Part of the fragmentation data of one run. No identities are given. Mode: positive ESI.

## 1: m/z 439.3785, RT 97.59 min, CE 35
137.0605 0.21 | 155.0253 0.68 | 183.1275 0.33 | 193.2220 0.23 | 211.0883 1.00 | 239.1656 0.47 | 269.3205 0.08 | 284.1226 0.07 |
327.2198 0.07 | 381.3225 0.05 | 383.2851 0.81 | 420.4218 0.63 | 421.4057 0.67 | 422.3674 0.06

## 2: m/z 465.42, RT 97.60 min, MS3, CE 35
134.8695 0.54 | 143.2857 0.17 | 149.1316 0.35 | 155.1067 0.16 | 162.7054 0.15 | 205.0097 0.35 | 223.3559 0.18 | 229.1045 0.67 |
237.5133 0.75 | 247.6297 0.25 | 265.2247 1.00 | 295.4399 0.21 | 373.6947 0.10 | 391.4994 0.16

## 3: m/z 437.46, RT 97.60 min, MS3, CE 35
149.2246 0.12 | 151.0651 0.81 | 165.1486 0.30 | 195.2126 0.23 | 220.9175 0.12 | 247.1176 0.36 | 265.3745 1.00 | 321.3300 0.32

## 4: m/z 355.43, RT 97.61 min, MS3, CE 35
182.6127 0.18 | 211.2195 1.00

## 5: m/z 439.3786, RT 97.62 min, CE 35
127.0643 0.07 | 136.9891 0.14 | 138.8653 0.07 | 150.0124 0.10 | 154.9516 1.00 | 164.9635 0.08 | 182.9037 0.16 | 211.0996 0.41 |
239.1291 0.13 | 267.2014 0.08 | 383.3887 0.75 | 384.0542 0.09 | 387.9807 0.08 | 421.4274 0.68

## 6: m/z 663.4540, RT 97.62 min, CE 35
495.3050 0.06 | 551.3023 0.51 | 607.3407 1.00

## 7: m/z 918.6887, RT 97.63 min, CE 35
371.2556 0.07 | 544.9656 0.08 | 560.6255 0.19 | 576.7380 0.09 | 578.5494 0.14 | 592.1221 0.07 | 681.3427 0.07 | 772.8564 0.10 |
803.2702 0.12 | 861.8270 0.06 | 888.9765 0.14 | 890.8878 0.09 | 901.7954 0.06 | 902.7943 1.00

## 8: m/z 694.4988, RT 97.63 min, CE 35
607.3870 0.08 | 663.3935 1.00

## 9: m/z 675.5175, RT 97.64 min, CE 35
265.2405 0.03 | 293.3519 0.13 | 321.2261 0.30 | 343.1028 0.03 | 355.3447 0.05 | 419.4235 0.18 | 447.4076 0.24 | 503.5649 0.03 |
558.3578 0.03 | 559.5880 0.16 | 587.5533 1.00 | 643.6155 0.03 | 644.3917 0.03 | 657.5174 0.07

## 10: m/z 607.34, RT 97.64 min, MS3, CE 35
495.3936 0.29 | 551.3220 1.00

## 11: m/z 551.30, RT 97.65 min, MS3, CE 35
439.4955 0.02 | 495.3154 1.00

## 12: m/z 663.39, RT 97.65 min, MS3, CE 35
495.3185 0.05 | 551.3306 0.46 | 607.3430 1.00

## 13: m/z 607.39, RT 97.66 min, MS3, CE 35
350.3048 0.08 | 495.3448 0.60 | 551.4406 1.00

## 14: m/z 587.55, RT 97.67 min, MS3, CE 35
222.9296 0.24 | 267.0956 0.12 | 303.3954 0.12 | 321.1390 0.62 | 333.4091 0.38 | 359.1287 0.23 | 361.4065 1.00 | 453.8867 0.12 |
531.6734 0.19

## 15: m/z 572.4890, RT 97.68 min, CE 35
299.2930 0.20 | 327.2968 0.60 | 355.3479 0.08 | 383.4114 0.32 | 411.4493 0.14 | 439.4258 1.00 | 467.4459 0.04

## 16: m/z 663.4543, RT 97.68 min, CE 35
495.4160 0.06 | 551.3494 0.56 | 607.3732 1.00

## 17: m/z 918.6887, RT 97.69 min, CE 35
562.5205 0.12 | 692.4999 0.43 | 729.5205 0.17 | 739.9343 0.58 | 801.0539 0.09 | 820.6377 0.19 | 826.0837 0.07 | 848.4960 0.06 |
874.1448 0.20 | 877.0648 0.44 | 901.6341 0.46 | 902.7942 1.00

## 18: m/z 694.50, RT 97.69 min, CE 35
607.4927 0.06 | 663.3777 1.00

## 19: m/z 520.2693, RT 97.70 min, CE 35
369.1461 0.09 | 383.2996 0.04 | 489.1610 1.00 | 502.5651 0.04

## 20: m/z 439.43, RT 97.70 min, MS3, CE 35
136.8995 0.07 | 150.8624 0.03 | 154.9657 1.00 | 172.8821 0.04 | 183.2704 0.15 | 193.2262 0.10 | 210.9861 0.91 | 239.2146 0.26 |
298.6884 0.03

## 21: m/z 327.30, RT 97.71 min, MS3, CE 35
94.8051 0.04 | 98.9922 0.18 | 155.0056 1.00 | 183.1037 0.03

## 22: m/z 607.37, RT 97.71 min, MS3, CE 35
495.3874 0.29 | 551.2972 1.00

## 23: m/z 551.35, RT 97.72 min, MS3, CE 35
495.3456 1.00

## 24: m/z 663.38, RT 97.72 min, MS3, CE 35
495.3771 0.07 | 551.3864 0.52 | 607.3538 1.00

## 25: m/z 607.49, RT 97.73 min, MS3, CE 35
158.5091 0.03 | 495.4036 0.49 | 551.4102 1.00

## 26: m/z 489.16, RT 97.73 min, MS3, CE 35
145.1418 0.08 | 202.8695 0.08 | 207.1518 0.16 | 209.1789 0.08 | 229.0504 0.37 | 231.0486 0.09 | 232.9532 0.15 | 247.0989 0.29 |
263.0520 0.14 | 264.6374 0.10 | 265.2747 0.14 | 293.1542 0.46 | 369.1703 0.31 | 383.2821 1.00

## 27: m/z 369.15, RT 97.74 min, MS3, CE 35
104.9256 0.43 | 173.2197 0.54 | 185.0293 0.34 | 203.0608 0.72 | 249.0216 1.00 | 262.9213 0.64

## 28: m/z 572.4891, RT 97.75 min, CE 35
299.2203 0.22 | 327.2740 0.61 | 355.3530 0.07 | 383.3795 0.31 | 411.4283 0.19 | 439.4300 1.00

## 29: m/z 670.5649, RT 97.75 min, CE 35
355.3570 0.27 | 383.4160 0.18 | 397.4325 0.36 | 411.4766 0.02 | 425.4304 0.24 | 465.3322 0.02 | 537.5963 0.20 | 565.5998 1.00 |
652.2405 0.10 | 653.0825 0.53

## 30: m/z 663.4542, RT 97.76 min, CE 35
495.3251 0.05 | 551.3860 0.56 | 607.3637 1.00

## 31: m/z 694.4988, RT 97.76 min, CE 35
607.2634 0.08 | 663.3655 1.00 | 676.3858 0.02

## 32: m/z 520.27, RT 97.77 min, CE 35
293.1324 0.04 | 369.0189 0.08 | 383.1772 0.03 | 489.1462 1.00

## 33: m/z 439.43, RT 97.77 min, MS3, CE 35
127.0408 0.02 | 137.0449 0.07 | 155.0234 0.58 | 165.1822 0.06 | 183.1509 0.12 | 193.1333 0.11 | 211.0913 1.00 | 221.3933 0.07 |
229.3504 0.06 | 239.1717 0.34 | 313.5709 0.03 | 421.4652 0.04

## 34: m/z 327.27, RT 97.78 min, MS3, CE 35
94.9452 0.03 | 98.8013 0.24 | 109.1091 0.04 | 136.9467 0.09 | 154.9982 1.00 | 172.9999 0.04 | 183.1074 0.06

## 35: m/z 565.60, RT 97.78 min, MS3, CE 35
175.1544 0.19 | 189.1407 0.23 | 193.0207 0.15 | 199.1530 0.12 | 207.2059 0.22 | 235.2821 0.28 | 245.2609 0.55 | 252.0551 0.12 |
253.1246 1.00 | 263.1953 0.93 | 281.1519 0.86 | 299.1293 0.16 | 337.3601 0.14 | 451.1526 0.18

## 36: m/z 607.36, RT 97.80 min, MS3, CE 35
495.3439 0.27 | 551.3773 1.00

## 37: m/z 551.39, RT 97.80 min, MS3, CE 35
495.3703 1.00

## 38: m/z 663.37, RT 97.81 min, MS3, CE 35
495.4333 0.04 | 551.4273 0.51 | 607.3642 1.00

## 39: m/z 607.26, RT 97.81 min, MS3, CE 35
350.5422 0.02 | 480.5440 0.02 | 495.3915 0.20 | 551.4017 1.00

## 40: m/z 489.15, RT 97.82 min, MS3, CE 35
147.0263 0.06 | 157.0064 0.08 | 185.3037 0.05 | 197.6941 0.05 | 207.1866 0.05 | 215.1965 0.08 | 229.0161 0.23 | 231.0259 0.07 |
232.8325 0.12 | 239.0880 0.08 | 247.2503 0.14 | 293.1510 0.65 | 369.1212 0.51 | 383.2974 1.00

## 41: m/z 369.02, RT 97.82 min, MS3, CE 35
104.9010 1.00 | 142.9254 0.63 | 172.8923 0.35 | 232.6796 0.15

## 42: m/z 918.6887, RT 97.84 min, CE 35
264.2269 0.04 | 482.1111 0.03 | 521.9301 0.03 | 546.2914 0.03 | 551.6748 0.03 | 569.5531 0.05 | 576.5312 0.61 | 594.2539 0.07 |
608.9682 0.03 | 634.2593 0.02 | 707.0111 0.03 | 882.3328 0.03 | 900.1004 0.21 | 900.7247 1.00

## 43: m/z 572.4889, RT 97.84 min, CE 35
299.3157 0.16 | 327.2727 0.58 | 355.3979 0.08 | 383.4559 0.31 | 411.4473 0.16 | 439.3798 1.00 | 467.4182 0.02

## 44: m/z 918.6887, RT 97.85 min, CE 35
463.1151 0.07 | 558.6099 0.15 | 559.7898 0.12 | 569.8687 0.07 | 576.1425 0.17 | 576.9705 0.37 | 577.8129 0.50 | 594.1851 0.25 |
648.2587 0.19 | 738.6907 0.11 | 756.2817 0.10 | 873.9958 0.20 | 900.5266 0.85 | 901.6407 1.00

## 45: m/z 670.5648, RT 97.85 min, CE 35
355.3140 0.24 | 383.4442 0.15 | 397.3478 0.29 | 425.4128 0.25 | 537.4706 0.14 | 565.5666 1.00 | 653.0305 0.48

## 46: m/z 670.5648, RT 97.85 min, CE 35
356.2657 0.12 | 397.4257 0.14 | 398.4693 0.36 | 425.2140 0.09 | 426.3365 0.24 | 427.4482 0.08 | 538.5567 0.16 | 551.2388 0.17 |
566.5712 0.73 | 567.7397 0.36 | 637.5447 0.11 | 653.7822 0.44 | 654.6122 0.51 | 655.2440 1.00

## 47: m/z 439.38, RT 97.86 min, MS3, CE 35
137.0247 0.08 | 151.0884 0.07 | 155.0307 0.79 | 164.9936 0.10 | 182.8265 0.12 | 193.3332 0.05 | 211.0611 1.00 | 238.7155 0.10 |
239.3185 0.09 | 285.2982 0.07

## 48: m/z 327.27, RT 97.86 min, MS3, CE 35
94.9846 0.05 | 97.0540 0.02 | 98.8538 0.32 | 137.0609 0.08 | 154.9664 1.00 | 173.0355 0.07 | 183.0882 0.02

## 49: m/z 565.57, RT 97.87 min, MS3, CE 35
161.0817 0.11 | 167.2663 0.11 | 169.0971 0.11 | 175.3709 0.08 | 181.3927 0.20 | 189.1942 0.16 | 207.3396 0.26 | 217.3662 0.21 |
239.2257 0.09 | 245.3345 0.46 | 253.0495 0.76 | 263.3231 0.55 | 281.1811 1.00 | 299.2659 0.10

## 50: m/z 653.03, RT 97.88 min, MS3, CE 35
183.3508 0.33 | 212.4922 0.21 | 291.1947 1.00 | 625.2700 0.35 | 635.7001 0.29

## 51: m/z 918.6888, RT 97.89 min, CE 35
327.2822 0.07 | 551.6161 0.04 | 558.6395 0.03 | 569.3217 0.04 | 576.5863 0.44 | 594.0964 0.05 | 738.4605 0.06 | 756.2526 0.02 |
829.7227 0.03 | 871.8543 0.05 | 882.4946 0.04 | 899.9748 0.09 | 900.7291 1.00

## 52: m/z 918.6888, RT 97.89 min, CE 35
437.4537 0.10 | 514.7917 0.07 | 546.5475 0.09 | 576.6747 0.46 | 577.8423 0.21 | 583.6272 0.08 | 594.4915 0.21 | 691.3804 0.09 |
738.5516 0.12 | 845.6568 0.09 | 861.3872 0.11 | 873.5329 0.08 | 900.6055 1.00 | 901.7008 0.43

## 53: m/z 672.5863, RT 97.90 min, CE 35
383.3961 0.29 | 384.4097 0.18 | 397.4547 0.17 | 398.3176 0.63 | 399.3953 0.20 | 426.3911 0.25 | 538.3864 0.17 | 565.5181 0.23 |
566.5794 0.74 | 567.4695 0.78 | 637.3884 0.15 | 653.8270 0.78 | 654.6381 1.00 | 655.3499 0.98

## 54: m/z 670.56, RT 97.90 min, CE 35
355.3862 0.22 | 383.3437 0.15 | 397.3633 0.32 | 425.4320 0.27 | 537.4901 0.13 | 565.5209 1.00 | 652.3245 0.06 | 653.1175 0.46

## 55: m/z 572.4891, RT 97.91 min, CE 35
300.2170 0.06 | 327.2871 0.80 | 328.4025 0.24 | 355.2645 0.06 | 356.2383 0.06 | 383.3709 0.34 | 384.3888 0.12 | 411.4052 0.14 |
412.4217 0.11 | 439.4183 1.00 | 440.5038 0.77 | 467.3574 0.02 | 468.4949 0.03 | 489.2375 0.06

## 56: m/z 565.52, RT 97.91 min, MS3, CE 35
155.1295 1.00 | 178.3423 0.06 | 207.2596 0.14 | 263.3406 0.41 | 281.2269 0.77

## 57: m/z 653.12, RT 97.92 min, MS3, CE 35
634.6651 1.00

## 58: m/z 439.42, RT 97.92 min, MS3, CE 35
126.8394 0.06 | 137.1086 0.04 | 151.2699 0.05 | 154.9200 1.00 | 164.8736 0.14 | 183.1169 0.13 | 193.2978 0.04 | 211.0255 0.95 |
239.1349 0.35 | 257.3876 0.03

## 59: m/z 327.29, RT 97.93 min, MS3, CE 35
95.0054 0.06 | 98.8538 0.24 | 137.0151 0.05 | 154.9103 1.00 | 182.8778 0.04

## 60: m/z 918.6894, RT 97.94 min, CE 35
340.6848 0.02 | 395.1812 0.02 | 558.6923 0.04 | 568.9891 0.02 | 576.4556 0.62 | 594.2347 0.11 | 623.8305 0.02 | 644.2591 0.03 |
738.7251 0.10 | 756.6239 0.04 | 776.7613 0.02 | 799.5042 0.02 | 871.5999 0.02 | 900.5886 1.00

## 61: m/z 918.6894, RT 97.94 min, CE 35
299.9971 0.15 | 510.6605 0.16 | 552.6866 0.14 | 576.5594 0.73 | 577.6443 0.19 | 579.7264 0.17 | 594.1472 0.22 | 637.6028 0.14 |
720.2437 0.29 | 739.5010 0.14 | 876.7555 0.16 | 900.6268 0.74 | 901.4642 1.00 | 902.3821 0.23

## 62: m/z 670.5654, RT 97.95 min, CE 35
355.3582 0.09 | 356.1872 0.13 | 384.4017 0.07 | 398.2221 0.39 | 399.2391 0.10 | 426.0928 0.17 | 538.4867 0.14 | 539.5600 0.16 |
565.8978 0.07 | 566.8246 0.58 | 567.7865 0.33 | 612.0225 0.07 | 654.2036 0.37 | 655.1876 1.00

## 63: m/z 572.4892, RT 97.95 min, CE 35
299.2523 0.27 | 300.3071 0.03 | 327.2960 0.62 | 328.3120 0.08 | 355.3231 0.08 | 383.3954 0.31 | 411.4048 0.13 | 439.4336 1.00 |
440.5137 0.28 | 467.4501 0.03

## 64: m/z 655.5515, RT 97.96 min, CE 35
215.1756 0.27 | 341.4200 0.18 | 373.3214 0.27 | 484.4666 0.18 | 489.4958 0.39 | 490.3712 0.17 | 499.8416 0.20 | 500.5237 0.16 |
563.7198 0.47 | 600.6255 0.33 | 608.6034 0.20 | 624.2401 0.39 | 637.4601 1.00 | 639.0582 0.58

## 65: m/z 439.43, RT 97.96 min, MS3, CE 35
126.9378 0.05 | 137.0093 0.20 | 154.9249 0.76 | 183.0834 0.15 | 193.3295 0.05 | 211.0202 1.00 | 221.3029 0.03 | 239.2181 0.12 |
267.1319 0.02

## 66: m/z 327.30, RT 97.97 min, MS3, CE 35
98.8738 0.35 | 137.0512 0.06 | 155.0463 1.00 | 165.2159 0.06 | 173.2165 0.09 | 183.0279 0.04

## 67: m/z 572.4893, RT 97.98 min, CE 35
299.2137 0.25 | 300.2901 0.06 | 327.2507 0.65 | 328.3544 0.16 | 355.3369 0.08 | 356.3968 0.03 | 383.3685 0.25 | 384.4413 0.16 |
411.3074 0.14 | 412.4221 0.07 | 439.4380 1.00 | 440.4609 0.40 | 467.4788 0.03 | 468.4922 0.03

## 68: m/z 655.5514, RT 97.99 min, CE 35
251.0211 0.09 | 262.0045 0.18 | 341.3981 0.06 | 342.4122 0.07 | 357.3523 0.05 | 375.2117 0.07 | 383.4394 0.22 | 521.6970 0.13 |
591.5375 0.17 | 600.6055 0.06 | 605.8918 0.21 | 611.2393 0.10 | 637.5143 1.00 | 638.1172 0.20

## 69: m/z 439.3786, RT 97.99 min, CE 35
136.9239 0.18 | 155.0581 0.54 | 182.9327 0.08 | 193.1567 0.18 | 211.0989 1.00 | 239.1550 0.15 | 327.3776 0.07 | 358.4145 0.06 |
383.2457 0.84 | 395.9416 0.15 | 420.3106 0.75 | 421.4236 0.81 | 422.3158 0.14 | 430.8742 0.08

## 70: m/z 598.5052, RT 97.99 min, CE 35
299.3276 0.62 | 327.3100 0.28 | 353.3797 0.06 | 355.3127 0.12 | 381.4016 0.18 | 383.2825 0.06 | 409.3741 0.26 | 411.3375 0.11 |
437.3677 0.63 | 465.4168 1.00 | 580.4797 0.03 | 581.3912 0.24

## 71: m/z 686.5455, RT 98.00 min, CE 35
355.4097 1.00 | 381.3882 0.18 | 383.3752 0.36 | 384.2357 0.13 | 409.4363 0.26 | 411.3459 0.10 | 425.3299 0.13 | 426.3084 0.17 |
521.5281 0.30 | 549.5740 0.75 | 565.5184 0.20 | 566.5772 0.48 | 567.5955 0.25 | 637.3923 0.63

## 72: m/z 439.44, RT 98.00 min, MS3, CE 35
126.9452 0.10 | 136.8286 0.24 | 154.9899 1.00 | 193.0586 0.24 | 211.0044 0.40 | 221.3368 0.06 | 239.0633 0.10

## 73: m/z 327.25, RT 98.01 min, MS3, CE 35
94.9749 0.08 | 98.7991 0.12 | 154.9581 1.00 | 183.0471 0.02 | 229.3255 0.07

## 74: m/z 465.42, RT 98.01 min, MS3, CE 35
163.2021 0.04 | 165.0628 0.09 | 172.9592 0.09 | 181.2088 0.04 | 183.0058 0.06 | 205.4085 0.03 | 219.3404 0.12 | 247.1777 0.24 |
257.0175 0.03 | 265.2557 1.00 | 274.7955 0.08 | 303.6317 0.18 | 321.5527 0.08 | 391.7082 0.08

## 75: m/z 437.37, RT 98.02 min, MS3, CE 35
134.8237 0.31 | 169.0679 0.87 | 187.2217 0.56 | 237.0249 0.50 | 265.2582 1.00 | 270.3174 0.20

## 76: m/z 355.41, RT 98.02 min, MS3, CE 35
109.0952 0.13 | 110.9362 0.05 | 123.2767 0.08 | 124.9551 0.18 | 128.9845 0.05 | 193.0520 0.14 | 207.2625 0.04 | 211.0798 1.00

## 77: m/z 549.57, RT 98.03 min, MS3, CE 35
218.9233 0.25 | 265.3253 0.75 | 285.3937 0.16 | 417.3956 0.14 | 475.0623 1.00

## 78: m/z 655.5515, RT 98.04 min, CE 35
325.3367 0.09 | 328.3775 0.10 | 350.8662 0.09 | 352.2181 0.14 | 355.0463 0.14 | 384.2247 0.12 | 441.4440 0.15 | 490.3566 0.09 |
539.6208 0.12 | 567.4859 0.25 | 582.4106 0.10 | 595.5186 0.11 | 617.4238 0.12 | 637.2471 1.00

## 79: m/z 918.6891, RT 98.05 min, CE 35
415.4919 0.10 | 426.2293 0.06 | 577.7168 0.20 | 578.8060 0.20 | 579.5626 0.12 | 657.0714 0.12 | 665.8054 0.09 | 667.8258 0.29 |
739.7077 0.28 | 817.8815 0.13 | 848.7769 0.08 | 884.6139 0.46 | 902.5369 1.00 | 903.6815 0.11

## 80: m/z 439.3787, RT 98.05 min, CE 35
126.8897 0.05 | 137.1555 0.15 | 154.9450 0.35 | 182.9747 0.08 | 211.0594 0.67 | 239.1208 0.15 | 266.3308 0.06 | 284.2596 0.34 |
298.2753 0.07 | 383.2717 0.45 | 394.2171 0.04 | 420.3746 1.00 | 421.3770 0.77 | 422.4191 0.06

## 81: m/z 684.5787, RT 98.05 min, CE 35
355.3564 0.22 | 369.4391 0.03 | 383.3478 0.16 | 397.4822 0.25 | 425.3906 0.32 | 494.2422 0.02 | 537.6292 0.14 | 543.5505 0.05 |
549.9484 0.02 | 565.5687 1.00 | 595.6705 0.03 | 635.6027 0.02 | 666.1431 0.06 | 667.3412 0.04

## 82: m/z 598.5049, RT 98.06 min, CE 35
299.2242 0.68 | 327.3461 0.26 | 353.3696 0.08 | 355.3262 0.14 | 381.4059 0.19 | 383.3511 0.07 | 409.4221 0.31 | 411.4617 0.14 |
437.3538 0.58 | 465.4204 1.00 | 580.4089 0.03 | 581.4294 0.28

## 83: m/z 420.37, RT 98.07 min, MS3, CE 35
184.8785 0.03 | 266.3831 1.00 | 267.2500 0.06 | 272.0844 0.03 | 283.2972 0.08

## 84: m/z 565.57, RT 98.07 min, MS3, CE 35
161.1759 0.15 | 163.2122 0.11 | 175.2028 0.25 | 179.1739 0.22 | 211.2161 0.36 | 216.8320 0.22 | 221.6050 0.14 | 224.7052 0.06 |
245.3024 0.55 | 252.6203 0.34 | 253.3765 0.35 | 263.5572 0.39 | 281.3320 1.00 | 299.1234 0.46

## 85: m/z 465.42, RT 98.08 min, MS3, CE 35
201.0026 0.62 | 247.0739 0.32 | 265.4337 1.00 | 387.6654 0.31

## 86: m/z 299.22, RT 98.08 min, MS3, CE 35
99.0115 0.52 | 109.0590 0.37 | 126.9628 1.00 | 212.3009 0.08

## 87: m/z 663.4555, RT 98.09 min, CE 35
495.3981 0.05 | 551.3346 0.52 | 607.3547 1.00

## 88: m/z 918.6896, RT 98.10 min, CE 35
577.4614 0.56 | 584.2109 0.16 | 597.6492 0.43 | 668.6891 0.21 | 739.5242 0.21 | 747.4274 0.30 | 792.7094 0.19 | 798.9495 0.18 |
818.7678 0.30 | 832.5646 0.58 | 843.4932 0.17 | 876.3771 0.20 | 901.7671 0.54 | 902.5740 1.00

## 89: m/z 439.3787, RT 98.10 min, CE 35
126.8724 0.05 | 136.9906 0.14 | 154.9186 0.45 | 182.9324 0.06 | 211.0955 0.82 | 239.0848 0.16 | 267.2643 0.17 | 327.2039 0.17 |
358.4331 0.08 | 383.2349 0.50 | 407.3382 0.06 | 408.4977 0.04 | 420.3865 1.00 | 421.4490 0.76

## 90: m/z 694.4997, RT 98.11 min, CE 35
607.4544 0.06 | 663.3758 1.00 | 676.3349 0.03

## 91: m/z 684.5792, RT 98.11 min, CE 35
355.4164 0.18 | 383.4703 0.15 | 397.3807 0.24 | 411.3887 0.04 | 425.4600 0.31 | 537.4728 0.14 | 543.2962 0.04 | 565.5421 1.00 |
653.0474 0.03 | 666.1439 0.03

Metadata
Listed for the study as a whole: food metagenome, blank sample
Mass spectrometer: LTQ-FT (Thermo Fisher Scientific)
Sample: food: Cheese (Parmesan); organism: food metagenome
Project: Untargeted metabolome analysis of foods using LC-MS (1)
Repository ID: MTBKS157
